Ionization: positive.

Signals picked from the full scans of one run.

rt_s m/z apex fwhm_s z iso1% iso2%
612 415.217 3.5e1 5 - - -
612 102.096 1.8e1 6 - - -
612 159.972 1.3e1 6 - - -
613 110.023 3.5e1 13 - - -
613 460.283 2.3e1 4 - - -
613 498.321 9.1e0 5 - - -
613 101.075 8.1e0 8 - - -
613 355.285 5.1e0 4 - - -
613 184.996 2.0e1 4 - - -
613 366.169 1.7e1 6 - - -
613 696.394 6.1e0 3 - - -
614 416.232 1.4e1 3 - - -
614 156.989 7.1e0 3 - - -
614 242.896 6.1e0 4 - - -
614 100.513 2.8e1 21 - - -
614 184.988 2.3e1 6 - - -
615 186.968 3.0e1 5 - - -
615 154.999 2.6e1 5 - - -
615 659.371 2.0e1 4 - - -
615 101.510 5.1e0 3 - - -
615 110.526 5.1e0 5 - - -
616 241.895 1.8e1 5 - - -
616 277.226 5.1e0 5 - - -
617 253.219 5.1e0 3 - - -
618 659.380 1.8e1 8 - - -
618 125.971 5.1e0 4 - - -
618 101.075 7.1e0 4 - - -
620 145.930 7.1e0 2 - - -
621 159.973 1.4e1 6 - - -
621 145.962 8.7e0 4 - - -
621 185.992 1.1e1 3 - - -
621 169.990 9.1e0 5 - - -
621 100.011 6.1e0 6 - - -
622 102.095 1.5e1 2 - - -
622 100.018 8.1e0 5 - - -
622 498.316 5.1e0 5 - - -
622 112.965 9.1e0 5 - - -
623 521.279 2.3e1 5 - - -
623 113.019 1.4e1 9 - - -
623 452.265 8.1e0 5 - - -
624 112.522 1.1e1 10 - - -
624 142.968 1.0e1 5 - - -
624 540.303 5.1e0 3 - - -
624 128.960 3.3e1 17 - - -
624 182.991 3.2e1 5 - - -
624 114.977 6.1e0 3 - - -
624 153.993 6.1e0 9 - - -
624 101.091 4.9e0 5 - - -
625 169.980 1.0e1 3 - - -
625 110.523 6.1e0 7 - - -
626 102.094 1.9e1 9 - - -
626 140.999 1.3e1 3 - - -
626 155.005 2.6e1 9 - - -
626 201.018 2.1e1 4 - - -
627 121.123 7.1e0 3 - - -
627 335.270 3.7e1 11 - - -
627 497.324 2.8e1 8 - - -
627 368.159 1.3e1 5 - - -
627 367.665 7.1e0 5 - - -
627 102.511 5.1e0 4 - - -
628 241.893 1.9e1 6 - - -
628 114.973 8.1e0 4 - - -
628 101.510 7.1e0 4 - - -
629 335.263 3.8e1 10 - - -
629 731.310 2.9e1 5 - - -
629 659.391 2.2e1 5 - - -
629 677.387 1.1e1 6 - - -
629 515.330 1.5e1 7 - - -
629 498.322 1.0e1 3 - - -
629 100.025 7.3e0 3 - - -
629 701.366 6.5e0 4 - - -
629 568.237 5.1e0 4 - - -
630 701.385 5.1e0 4 - - -
630 705.838 5.1e0 6 - - -
630 715.356 5.1e0 2 - - -
630 102.034 5.1e0 5 - - -
631 154.999 3.1e1 4 - - -
631 695.407 2.1e1 3 - - -
631 159.975 6.6e0 10 - - -
631 571.268 4.8e0 4 - - -
631 186.969 2.8e1 4 - - -
631 261.228 2.0e1 2 - - -
631 117.966 1.5e1 4 - - -
631 147.971 5.2e0 3 - - -
632 699.368 3.5e1 6 - - -
632 101.074 1.1e1 5 - - -
632 144.980 7.7e0 5 - - -
632 355.273 8.1e0 4 - - -
633 432.222 7.1e0 6 - - -
633 287.128 5.1e0 2 - - -
633 595.294 1.6e1 3 - - -
633 493.291 6.1e0 4 - - -
634 139.995 3.1e1 6 - - -
634 295.239 5.1e0 5 - - -
634 275.200 7.1e0 3 - - -
634 303.890 7.1e0 6 - - -
635 478.291 1.6e1 4 - - -
635 113.019 1.5e1 8 - - -
636 143.968 2.1e1 3 - - -
636 112.521 1.2e1 9 - - -
636 695.412 1.1e1 3 - - -
636 101.513 5.1e0 3 - - -
636 452.250 1.7e1 4 1 41 -
637 490.298 8.8e0 3 - - -
637 156.989 7.2e0 6 - - -
637 138.979 5.1e0 6 - - -
637 111.524 2.4e1 23 - - -
637 158.010 1.2e1 5 - - -
638 182.992 3.2e1 6 - - -
638 155.004 2.2e1 7 - - -
638 102.034 5.4e0 4 - - -
638 115.969 2.8e1 9 - - -
638 102.094 1.5e1 3 - - -
638 480.316 5.1e0 6 - - -
639 243.889 6.1e0 3 - - -
640 699.379 2.4e1 5 - - -
640 354.287 2.1e1 7 - - -
640 145.972 6.9e0 5 - - -
641 130.970 2.3e1 2 - - -
642 261.228 1.6e1 4 - - -
642 110.526 5.1e0 3 - - -
642 224.008 7.1e0 5 - - -
642 282.920 6.1e0 4 - - -
643 700.377 1.2e1 4 - - -
643 139.995 3.2e1 7 - - -
643 201.014 2.2e1 4 - - -
643 101.516 5.1e0 2 - - -
644 492.307 1.8e1 3 - - -
644 142.969 1.7e1 4 - - -
644 117.966 1.5e1 3 - - -
645 139.990 2.8e1 5 - - -
645 113.021 1.9e1 9 - - -
645 158.012 7.1e0 4 - - -
645 184.996 2.2e1 8 - - -
645 171.991 5.1e0 4 - - -
646 100.016 1.2e1 13 - - -
646 169.990 1.1e1 4 - - -
646 367.153 9.1e0 3 - - -
646 130.971 2.1e1 22 - - -
646 521.280 1.3e1 3 - - -
647 732.312 5.1e0 6 - - -
647 101.014 5.1e0 7 - - -
647 130.018 6.1e0 5 - - -
648 128.961 2.5e1 5 - - -
648 114.971 8.1e0 4 - - -
648 595.306 1.2e1 6 - - -
649 201.015 1.8e1 3 - - -
649 101.074 1.1e1 3 - - -
649 295.218 5.1e0 5 - - -
649 241.891 2.3e1 12 - - -
650 111.988 1.5e1 3 - - -
650 102.096 1.5e1 8 - - -
650 101.024 5.1e0 4 - - -
651 100.512 3.8e1 33 - - -
651 128.957 3.7e1 27 - - -
651 115.973 1.9e1 8 1 16 -
651 223.987 5.2e0 3 - - -
651 330.141 5.1e0 4 - - -
652 101.510 8.1e0 9 - - -
653 138.984 9.1e0 4 - - -
653 110.525 6.1e0 4 - - -
653 102.101 1.2e1 4 - - -
655 155.003 2.6e1 5 - - -
655 143.002 6.1e0 7 - - -
655 275.906 6.1e0 5 - - -
655 128.959 3.1e1 4 - - -
655 110.521 5.1e0 2 - - -
656 102.095 1.3e1 3 - - -
656 169.992 1.1e1 6 - - -
657 139.995 3.6e1 23 - - -
657 143.966 1.6e1 2 - - -
657 100.018 1.0e1 3 - - -
657 101.078 9.9e0 5 - - -
657 178.999 6.1e0 4 - - -
657 182.985 3.5e1 3 - - -
657 201.020 1.9e1 10 - - -
658 432.902 5.1e0 6 - - -
659 184.993 2.6e1 4 - - -
659 259.218 8.2e0 6 - - -
659 223.998 5.1e0 5 - - -
659 278.227 3.7e1 4 - - -
659 112.970 1.1e1 3 - - -
659 101.071 7.1e0 3 - - -
659 183.996 6.1e0 2 - - -
660 158.966 4.3e1 7 - - -
660 335.264 5.1e0 3 - - -
661 125.971 6.1e0 3 - - -
661 155.004 2.6e1 13 - - -
661 102.095 1.7e1 11 - - -
662 505.272 3.8e1 8 - - -
662 330.148 6.1e0 4 - - -
663 144.987 7.1e0 4 - - -
663 334.259 2.5e1 9 - - -
664 111.526 2.2e1 20 - - -
664 185.989 7.5e0 5 - - -
664 494.337 1.3e1 8 - - -
664 137.975 6.1e0 4 - - -
665 110.526 7.1e0 4 - - -
665 352.161 6.1e0 4 - - -
666 128.960 2.6e1 9 - - -
